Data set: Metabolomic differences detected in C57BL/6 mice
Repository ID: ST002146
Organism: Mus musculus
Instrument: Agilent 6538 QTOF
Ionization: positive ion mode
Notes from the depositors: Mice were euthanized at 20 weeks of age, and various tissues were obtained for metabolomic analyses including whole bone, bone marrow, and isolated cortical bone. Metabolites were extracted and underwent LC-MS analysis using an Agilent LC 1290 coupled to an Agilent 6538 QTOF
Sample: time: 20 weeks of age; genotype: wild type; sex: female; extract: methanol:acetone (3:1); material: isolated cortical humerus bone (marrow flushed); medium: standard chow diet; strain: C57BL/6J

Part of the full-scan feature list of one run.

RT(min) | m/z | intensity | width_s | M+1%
3.14 | 481.253 | 8.7e5 | 14 | 21
3.14 | 497.230 | 5.8e5 | 14 | 22
3.14 | 520.315 | 2.5e4 | 18 | 55
3.14 | 528.302 | 2.4e4 | 20 | 53
3.14 | 504.328 | 1.3e4 | 15 | 28
3.16 | 549.241 | 1.7e4 | 12 | -
3.18 | 120.097 | 2.2e4 | 14 | -
3.18 | 542.327 | 1.9e4 | 5 | 24
3.25 | 135.001 | 1.7e4 | 30 | -
3.27 | 574.315 | 2.2e4 | 29 | 65
3.32 | 520.323 | 2.3e4 | 12 | 29
3.36 | 550.318 | 2.5e4 | 19 | 53
3.36 | 593.272 | 2.3e4 | 16 | 29
3.36 | 542.829 | 1.2e4 | 20 | 22
3.39 | 525.285 | 5.6e5 | 12 | -
3.39 | 541.259 | 4.4e5 | 11 | 25
3.39 | 526.282 | 1.4e5 | 14 | 22
3.39 | 105.951 | 7.6e4 | 31 | -
3.39 | 548.353 | 1.2e4 | 12 | -
3.41 | 242.922 | 1.6e4 | 20 | -
3.41 | 217.051 | 1.1e4 | 10 | -
3.43 | 103.952 | 1.6e5 | 31 | -
3.43 | 544.313 | 3.7e4 | 20 | 55
3.43 | 572.325 | 1.4e4 | 16 | 78
3.45 | 226.948 | 3.6e4 | 7 | -
3.45 | 152.055 | 1.9e4 | 8 | 9
3.48 | 150.123 | 3.6e4 | 19 | 14
3.48 | 566.325 | 2.4e4 | 10 | 57
3.48 | 564.341 | 1.6e4 | 12 | 63
3.50 | 192.155 | 4.8e5 | 15 | 11
3.50 | 174.143 | 2.4e5 | 12 | -
3.50 | 102.127 | 8.5e4 | 11 | -
3.50 | 108.077 | 4.4e4 | 26 | 14
3.50 | 156.135 | 4.1e4 | 30 | 10
3.50 | 175.150 | 2.7e4 | 11 | -
3.50 | 216.918 | 2.7e4 | 7 | -
3.50 | 116.106 | 2.4e4 | 16 | -
3.50 | 148.110 | 2.0e4 | 35 | 12
3.50 | 162.123 | 1.9e4 | 22 | -
3.50 | 132.099 | 1.2e4 | 11 | -
3.50 | 588.343 | 1.1e4 | 15 | 69
3.52 | 214.136 | 5.6e5 | 7 | 10
3.52 | 136.110 | 7.5e4 | 22 | -
3.52 | 628.336 | 1.5e4 | 7 | 38
3.54 | 284.179 | 4.3e4 | 7 | 18
3.57 | 569.309 | 1.6e5 | 12 | 27
3.57 | 118.120 | 4.0e4 | 11 | 6
3.57 | 121.086 | 1.3e4 | 19 | -
3.57 | 262.196 | 1.1e4 | 10 | -
3.59 | 122.095 | 3.7e5 | 79 | -
3.59 | 585.277 | 1.4e5 | 15 | 26
3.59 | 120.101 | 1.1e5 | 7 | -
3.66 | 114.891 | 7.9e4 | 25 | -
3.66 | 160.127 | 5.0e4 | 18 | -
3.68 | 112.895 | 1.6e5 | 25 | -
3.68 | 160.132 | 4.2e4 | 12 | 13
3.68 | 204.118 | 2.6e4 | 14 | -
3.77 | 104.104 | 8.1e6 | 27 | 5
3.84 | 282.043 | 4.0e4 | 19 | 12
3.84 | 596.325 | 1.4e4 | 8 | 60
3.86 | 112.046 | 5.3e4 | 44 | -
3.86 | 266.068 | 2.7e4 | 19 | 13
3.89 | 629.305 | 2.0e5 | 11 | 28
3.89 | 613.337 | 1.1e5 | 10 | 31
3.89 | 162.109 | 6.5e4 | 18 | 10
3.89 | 200.064 | 1.9e4 | 16 | 9
3.98 | 192.010 | 7.9e4 | 7 | 8
3.98 | 207.987 | 3.4e4 | 8 | -
4.00 | 176.039 | 4.0e4 | 10 | -
4.00 | 138.101 | 3.3e4 | 40 | 12
4.00 | 618.343 | 1.6e4 | 12 | 62
4.02 | 616.355 | 1.1e4 | 12 | 58
4.04 | 106.112 | 1.2e4 | 5 | -
4.07 | 132.075 | 4.1e5 | 15 | 6
4.07 | 154.056 | 4.7e4 | 12 | 5
4.09 | 148.000 | 1.4e5 | 10 | 4
4.09 | 185.958 | 1.2e5 | 29 | 4
4.09 | 126.019 | 7.7e4 | 11 | -
4.09 | 163.975 | 2.3e4 | 8 | -
4.09 | 420.012 | 1.6e4 | 7 | -
4.09 | 789.911 | 1.4e4 | 8 | 22
4.09 | 523.040 | 1.3e4 | 7 | -
4.09 | 294.997 | 1.3e4 | 8 | -
4.09 | 435.984 | 1.3e4 | 8 | -
4.09 | 398.027 | 1.2e4 | 8 | -
4.09 | 610.971 | 1.1e4 | 8 | -
4.11 | 169.983 | 1.6e5 | 25 | 4
4.11 | 657.363 | 7.5e4 | 10 | 34
4.11 | 332.953 | 6.3e4 | 12 | -
4.11 | 479.950 | 4.4e4 | 11 | 12
4.11 | 316.980 | 4.0e4 | 12 | -
4.11 | 495.920 | 2.8e4 | 11 | 13
4.11 | 160.132 | 2.4e4 | 38 | -
4.11 | 463.970 | 2.4e4 | 11 | 14
4.11 | 626.942 | 2.3e4 | 10 | 14
4.11 | 642.918 | 1.9e4 | 11 | 16
4.11 | 457.967 | 1.4e4 | 8 | -
4.11 | 773.934 | 1.2e4 | 8 | 19
4.11 | 441.988 | 1.1e4 | 7 | -
4.13 | 673.330 | 1.6e5 | 10 | 31
4.13 | 348.923 | 3.8e4 | 27 | -
4.13 | 340.176 | 1.7e4 | 11 | 34
4.18 | 187.955 | 1.5e4 | 29 | -
4.20 | 640.354 | 1.5e4 | 11 | 60
4.36 | 717.363 | 9.6e4 | 11 | 38
4.36 | 701.385 | 3.3e4 | 10 | 35
4.36 | 362.189 | 2.1e4 | 10 | 13
4.36 | 203.929 | 1.8e4 | 34 | -
4.36 | 364.901 | 1.3e4 | 29 | -
4.41 | 201.928 | 9.0e4 | 34 | -
4.41 | 670.356 | 1.1e4 | 14 | 77
4.48 | 105.951 | 3.5e4 | 61 | -
4.52 | 102.127 | 3.9e5 | 27 | 7
4.52 | 112.895 | 2.2e4 | 29 | -
4.52 | 167.152 | 2.0e4 | 33 | -
4.52 | 114.891 | 1.3e4 | 16 | -
4.54 | 103.952 | 7.3e4 | 61 | -
4.57 | 830.505 | 2.8e4 | 18 | -
4.57 | 122.923 | 2.0e4 | 14 | -
4.59 | 786.494 | 1.6e4 | 8 | -
4.61 | 392.186 | 1.9e4 | 11 | 44
4.63 | 761.388 | 6.8e4 | 10 | 35
4.63 | 400.174 | 1.7e4 | 10 | 42
4.63 | 218.170 | 1.5e4 | 8 | -
4.63 | 745.408 | 1.3e4 | 11 | -
4.70 | 192.010 | 7.3e4 | 18 | 6
4.70 | 176.159 | 3.5e4 | 8 | 12
4.73 | 192.121 | 7.2e4 | 15 | -
4.73 | 776.548 | 4.5e4 | 10 | 46
4.73 | 774.534 | 2.2e4 | 11 | 43
4.73 | 361.031 | 1.5e4 | 15 | 12
4.75 | 748.516 | 7.3e4 | 8 | 46
4.75 | 345.061 | 2.4e4 | 12 | 13
4.75 | 770.503 | 1.8e4 | 5 | 47
4.75 | 267.107 | 1.4e4 | 11 | 19
4.75 | 798.527 | 1.2e4 | 10 | 47
4.77 | 724.516 | 6.5e4 | 10 | 46
4.77 | 752.547 | 5.1e4 | 11 | 50
4.77 | 176.035 | 4.3e4 | 23 | 5
4.77 | 750.535 | 3.3e4 | 11 | 45
4.77 | 778.565 | 1.6e4 | 14 | 46
4.77 | 746.501 | 1.4e4 | 8 | 59
4.77 | 329.087 | 1.3e4 | 15 | 15
4.79 | 792.543 | 2.5e5 | 8 | 48
4.79 | 814.527 | 6.1e4 | 11 | 50
4.79 | 790.527 | 4.5e4 | 11 | -
4.79 | 923.611 | 3.2e4 | 10 | 57
4.79 | 831.508 | 2.1e4 | 10 | 51
4.79 | 139.121 | 1.7e4 | 16 | 10
4.82 | 768.544 | 1.1e5 | 11 | 49
4.82 | 764.510 | 9.2e4 | 10 | 45
4.82 | 162.109 | 7.9e4 | 18 | -
4.82 | 786.494 | 2.4e4 | 7 | 54
4.82 | 788.505 | 1.5e4 | 27 | 54
4.82 | 899.614 | 1.5e4 | 11 | 60
4.82 | 802.472 | 1.5e4 | 8 | -
4.82 | 895.583 | 1.2e4 | 10 | 54
4.84 | 766.531 | 3.4e4 | 14 | 45
4.84 | 740.517 | 2.7e4 | 14 | 45
4.84 | 728.547 | 2.2e4 | 15 | 41
4.84 | 754.561 | 1.8e4 | 16 | 37
4.84 | 726.530 | 1.7e4 | 18 | -
4.84 | 332.198 | 1.6e4 | 14 | 20
4.84 | 796.572 | 1.6e4 | 15 | 56
4.84 | 307.108 | 1.4e4 | 15 | 18
4.86 | 170.028 | 5.0e4 | 18 | -
4.86 | 702.536 | 3.6e4 | 16 | 37
4.86 | 805.411 | 3.5e4 | 8 | -
4.86 | 700.519 | 2.0e4 | 10 | 42
4.86 | 789.433 | 1.6e4 | 8 | -
4.86 | 422.189 | 1.4e4 | 10 | 40
4.88 | 132.075 | 1.4e6 | 16 | 5
4.88 | 154.056 | 8.3e4 | 15 | 7
4.88 | 114.065 | 5.5e4 | 16 | -
4.88 | 740.507 | 2.6e4 | 16 | -
4.88 | 414.202 | 2.4e4 | 10 | 21
4.88 | 406.214 | 2.1e4 | 8 | 37
4.88 | 285.124 | 1.7e4 | 15 | 20
4.88 | 875.613 | 1.3e4 | 7 | 41
4.88 | 453.164 | 1.2e4 | 23 | 36
4.91 | 744.545 | 7.8e4 | 11 | 43
4.91 | 746.558 | 3.4e4 | 14 | 41
4.91 | 115.048 | 1.1e4 | 16 | -
4.93 | 718.528 | 3.7e4 | 11 | 51
4.93 | 716.515 | 3.2e4 | 10 | 41
4.93 | 376.187 | 3.1e4 | 14 | 19
4.93 | 730.566 | 1.6e4 | 16 | 36
4.95 | 120.078 | 3.9e5 | 15 | 10
4.95 | 136.074 | 1.1e5 | 12 | -
4.95 | 103.053 | 7.7e4 | 15 | -
4.95 | 165.050 | 4.7e4 | 14 | -
4.95 | 166.083 | 2.9e4 | 14 | -
4.95 | 119.048 | 2.7e4 | 15 | -
4.95 | 118.082 | 2.1e4 | 12 | -
4.95 | 107.045 | 2.0e4 | 16 | -
4.95 | 203.135 | 1.9e4 | 8 | -
4.95 | 147.041 | 1.6e4 | 15 | -
4.95 | 785.646 | 1.6e4 | 8 | -
4.95 | 704.547 | 1.6e4 | 12 | 48
4.95 | 208.112 | 1.5e4 | 12 | 15
4.95 | 131.046 | 1.2e4 | 14 | -
4.97 | 229.149 | 9.9e4 | 26 | -
4.97 | 393.323 | 1.8e4 | 8 | 53
4.97 | 230.155 | 1.4e4 | 26 | -
5.00 | 172.130 | 3.5e4 | 8 | -
5.00 | 192.155 | 1.5e4 | 18 | 18
5.02 | 100.109 | 7.5e4 | 42 | 8
5.02 | 158.114 | 1.1e4 | 14 | -
5.04 | 148.059 | 2.2e4 | 10 | -
5.07 | 365.293 | 5.5e4 | 10 | 20
5.07 | 130.048 | 3.9e4 | 14 | -
5.07 | 192.020 | 2.3e4 | 14 | 10
5.07 | 229.976 | 1.6e4 | 15 | -
5.07 | 174.143 | 1.3e4 | 15 | -
5.09 | 214.003 | 2.3e4 | 15 | 7
5.09 | 220.090 | 1.3e4 | 14 | -
5.09 | 485.351 | 1.1e4 | 14 | 40
5.11 | 428.227 | 4.0e4 | 10 | 39
5.11 | 436.209 | 2.5e4 | 8 | 35
5.11 | 833.464 | 2.0e4 | 10 | -
5.11 | 849.434 | 1.2e4 | 8 | -
5.13 | 169.983 | 1.1e4 | 22 | -
5.16 | 836.530 | 1.0e5 | 22 | 54
5.16 | 858.517 | 2.4e4 | 20 | 62
5.16 | 164.028 | 1.5e4 | 14 | -
5.18 | 357.209 | 3.8e4 | 15 | 21
5.20 | 124.086 | 1.4e6 | 56 | 8
5.20 | 138.101 | 1.0e5 | 64 | 10
5.20 | 834.519 | 1.7e4 | 23 | 52
5.20 | 152.115 | 1.2e4 | 89 | -
5.22 | 812.533 | 5.4e4 | 29 | 49
5.22 | 840.564 | 1.8e4 | 29 | 49
5.22 | 150.012 | 1.2e4 | 11 | -
5.27 | 814.546 | 2.4e4 | 23 | 41
5.29 | 810.522 | 1.3e4 | 8 | 58
5.32 | 116.069 | 1.2e5 | 18 | 8
5.32 | 160.031 | 1.9e4 | 11 | -
5.36 | 788.534 | 4.6e4 | 26 | 46
5.36 | 450.237 | 4.1e4 | 8 | 44
5.36 | 877.485 | 1.6e4 | 8 | 53
5.36 | 458.228 | 1.4e4 | 8 | 57
5.38 | 790.547 | 5.5e4 | 27 | 46
5.38 | 194.112 | 5.2e4 | 15 | 15
5.41 | 207.010 | 2.6e4 | 19 | 9
5.43 | 566.342 | 1.6e4 | 10 | 36
5.47 | 156.039 | 3.9e4 | 22 | 7
5.54 | 130.048 | 7.6e4 | 20 | 9
5.54 | 191.038 | 6.7e4 | 20 | 7
5.54 | 158.114 | 3.2e4 | 19 | 9
5.54 | 464.308 | 1.6e4 | 11 | 26
5.57 | 466.326 | 3.4e4 | 12 | 32
5.59 | 140.066 | 1.0e5 | 19 | 6
5.59 | 144.099 | 6.4e4 | 20 | 8
5.59 | 385.267 | 1.7e4 | 11 | 32
5.59 | 530.319 | 1.3e4 | 10 | 34
5.61 | 526.290 | 1.6e5 | 11 | 30
5.61 | 502.284 | 6.2e4 | 11 | 28
5.61 | 438.289 | 5.5e4 | 11 | 25
5.61 | 548.264 | 2.8e4 | 14 | -
5.61 | 472.754 | 1.7e4 | 8 | 44
5.61 | 361.269 | 1.2e4 | 8 | -
5.61 | 921.514 | 1.2e4 | 8 | 55
5.63 | 526.282 | 1.3e5 | 15 | 35
5.63 | 257.141 | 8.1e4 | 19 | -
5.63 | 524.265 | 1.2e4 | 11 | 31
5.68 | 118.082 | 1.1e6 | 16 | 6
5.68 | 480.300 | 3.9e4 | 11 | 27
5.70 | 504.297 | 3.4e4 | 12 | 27
5.72 | 482.314 | 1.9e5 | 11 | 26
5.75 | 933.532 | 1.7e4 | 18 | 57
5.75 | 651.526 | 1.5e4 | 16 | 52
5.75 | 476.269 | 1.2e4 | 11 | 27
5.77 | 627.526 | 8.6e4 | 15 | 44
5.77 | 909.534 | 7.6e4 | 14 | 50
5.77 | 454.283 | 5.5e4 | 12 | 24
5.77 | 887.555 | 2.8e4 | 16 | 55
5.77 | 925.510 | 1.1e4 | 16 | 52
5.79 | 931.516 | 2.1e4 | 14 | 49
5.84 | 494.264 | 4.0e4 | 8 | 48
5.86 | 603.523 | 1.3e4 | 12 | 46
5.88 | 878.557 | 2.7e4 | 8 | 56
5.91 | 124.082 | 1.2e6 | 46 | -
5.91 | 451.160 | 3.0e4 | 16 | 22
5.91 | 192.097 | 1.7e4 | 10 | 17
5.91 | 880.569 | 1.4e4 | 8 | 51
5.93 | 854.559 | 3.3e4 | 10 | 47
5.93 | 473.140 | 2.2e4 | 15 | 23
5.95 | 790.566 | 8.0e4 | 7 | 48
5.95 | 842.573 | 1.2e4 | 11 | 52
5.97 | 834.589 | 1.2e6 | 8 | 53
5.97 | 856.574 | 1.3e5 | 8 | 51
5.97 | 766.569 | 3.4e4 | 7 | -
5.97 | 872.547 | 2.9e4 | 8 | 47
5.97 | 852.538 | 1.8e4 | 8 | 62
5.97 | 862.620 | 1.1e4 | 10 | -
6.00 | 810.591 | 9.1e5 | 7 | 49
6.00 | 832.571 | 2.3e5 | 10 | 46
6.00 | 830.555 | 2.1e5 | 8 | 50
6.00 | 838.623 | 5.9e4 | 5 | 46
6.00 | 820.573 | 4.9e4 | 7 | 50
6.00 | 818.591 | 2.3e4 | 10 | -
6.00 | 848.548 | 2.0e4 | 5 | 56
6.02 | 806.556 | 2.9e6 | 7 | 49
6.02 | 828.542 | 3.2e5 | 7 | 51
6.02 | 792.582 | 6.7e4 | 8 | 48
6.02 | 844.515 | 5.1e4 | 7 | 49
6.02 | 795.601 | 3.4e4 | 8 | -
6.04 | 782.559 | 1.5e6 | 10 | 48
6.04 | 804.542 | 2.1e5 | 7 | 48
6.04 | 796.611 | 8.1e4 | 7 | 47
6.06 | 784.574 | 4.9e5 | 10 | 41
6.06 | 768.583 | 1.6e5 | 7 | 47
6.06 | 516.277 | 2.2e4 | 7 | 43
6.06 | 778.526 | 1.9e4 | 11 | 47
6.06 | 816.632 | 1.8e4 | 5 | -
6.09 | 786.592 | 1.2e6 | 8 | 45
6.09 | 788.602 | 5.6e5 | 8 | 43
6.09 | 506.353 | 1.4e4 | 16 | -
6.11 | 772.609 | 1.1e5 | 7 | 46
6.11 | 788.026 | 1.3e4 | 5 | -
6.11 | 789.032 | 1.3e4 | 11 | 49
6.11 | 783.055 | 1.2e4 | 7 | -
6.13 | 760.572 | 2.9e6 | 7 | 42
6.13 | 758.560 | 2.0e6 | 7 | 45
6.13 | 780.546 | 2.7e5 | 7 | 51
6.13 | 770.590 | 6.3e4 | 11 | 55
6.13 | 764.596 | 3.9e4 | 7 | 19
6.13 | 799.539 | 2.4e4 | 10 | -
6.13 | 1518.129 | 2.3e4 | 5 | 80
6.13 | 1516.112 | 1.5e4 | 7 | 75
6.16 | 746.596 | 4.7e5 | 7 | 43
6.16 | 732.542 | 3.8e5 | 8 | 42
6.16 | 744.582 | 2.7e5 | 7 | 40
6.16 | 718.565 | 6.4e4 | 11 | 43
6.16 | 754.523 | 6.2e4 | 11 | 48
6.16 | 766.560 | 4.1e4 | 8 | 39
6.16 | 1494.119 | 2.7e4 | 5 | 74
6.16 | 1492.112 | 2.1e4 | 7 | 81
6.18 | 734.557 | 3.1e6 | 7 | 42
6.18 | 756.540 | 5.0e5 | 8 | 44
6.18 | 478.320 | 6.3e4 | 18 | 24
6.18 | 749.611 | 4.7e4 | 7 | 23
6.18 | 730.529 | 3.3e4 | 10 | 45
6.18 | 1468.114 | 2.4e4 | 5 | 82
6.18 | 736.680 | 1.9e4 | 7 | -
6.18 | 1490.094 | 1.2e4 | 7 | 99
6.18 | 740.545 | 1.1e4 | 10 | 41
6.18 | 395.215 | 1.1e4 | 11 | -
6.20 | 720.580 | 6.8e5 | 7 | 41
6.20 | 742.562 | 9.5e4 | 7 | 38
6.20 | 728.509 | 5.7e4 | 7 | 42
6.20 | 113.068 | 1.6e4 | 37 | -
6.22 | 706.534 | 3.1e5 | 7 | 45
6.22 | 692.552 | 4.5e4 | 7 | 37
6.25 | 159.073 | 1.5e4 | 42 | -
6.27 | 538.293 | 3.8e4 | 10 | 53
6.27 | 174.143 | 1.2e4 | 10 | -
6.29 | 138.101 | 6.5e4 | 61 | -
6.29 | 881.600 | 1.6e4 | 7 | 53
6.31 | 853.574 | 7.2e4 | 7 | 49
6.31 | 790.547 | 1.3e4 | 16 | 49
6.31 | 909.534 | 1.2e4 | 20 | -
6.34 | 427.292 | 4.9e4 | 7 | 46
6.34 | 875.556 | 2.0e4 | 7 | 57
6.34 | 526.306 | 1.3e4 | 20 | 36
6.34 | 627.526 | 1.3e4 | 20 | 44
6.34 | 839.593 | 1.2e4 | 10 | -
6.34 | 420.297 | 1.1e4 | 7 | 29
6.36 | 427.788 | 2.0e4 | 8 | -
6.38 | 220.064 | 1.3e4 | 18 | -
6.47 | 133.928 | 1.3e4 | 97 | -
6.50 | 560.300 | 3.1e4 | 5 | 54
6.50 | 230.092 | 1.8e4 | 8 | 14
6.50 | 186.100 | 1.7e4 | 10 | -
6.54 | 398.332 | 3.5e4 | 10 | -
6.56 | 813.673 | 7.2e5 | 7 | 48
6.56 | 835.654 | 1.5e5 | 7 | 46
6.56 | 435.302 | 3.7e4 | 10 | 50
6.56 | 398.839 | 1.9e4 | 10 | -
6.56 | 399.339 | 1.9e4 | 14 | -
6.56 | 851.629 | 1.8e4 | 8 | 54
6.59 | 811.661 | 4.1e5 | 8 | 52
6.59 | 833.645 | 8.1e4 | 10 | 41
6.59 | 801.674 | 4.4e4 | 10 | 50
6.59 | 434.294 | 3.8e4 | 7 | -
6.59 | 785.646 | 3.4e4 | 8 | 51
6.59 | 434.801 | 2.1e4 | 10 | -
6.59 | 436.304 | 1.9e4 | 12 | -
6.59 | 799.657 | 1.9e4 | 8 | 65
6.59 | 433.294 | 1.7e4 | 8 | 54
6.59 | 823.654 | 1.2e4 | 10 | 64
6.61 | 787.655 | 1.8e5 | 8 | 54
6.61 | 809.641 | 5.4e4 | 8 | 48
6.61 | 385.328 | 1.8e4 | 8 | 53
6.61 | 783.629 | 1.4e4 | 10 | -
6.63 | 759.633 | 8.6e4 | 7 | 55
6.63 | 728.565 | 1.3e4 | 12 | -
6.63 | 707.588 | 1.3e4 | 11 | -
6.65 | 781.606 | 1.8e4 | 7 | -
6.65 | 745.617 | 1.4e4 | 4 | -
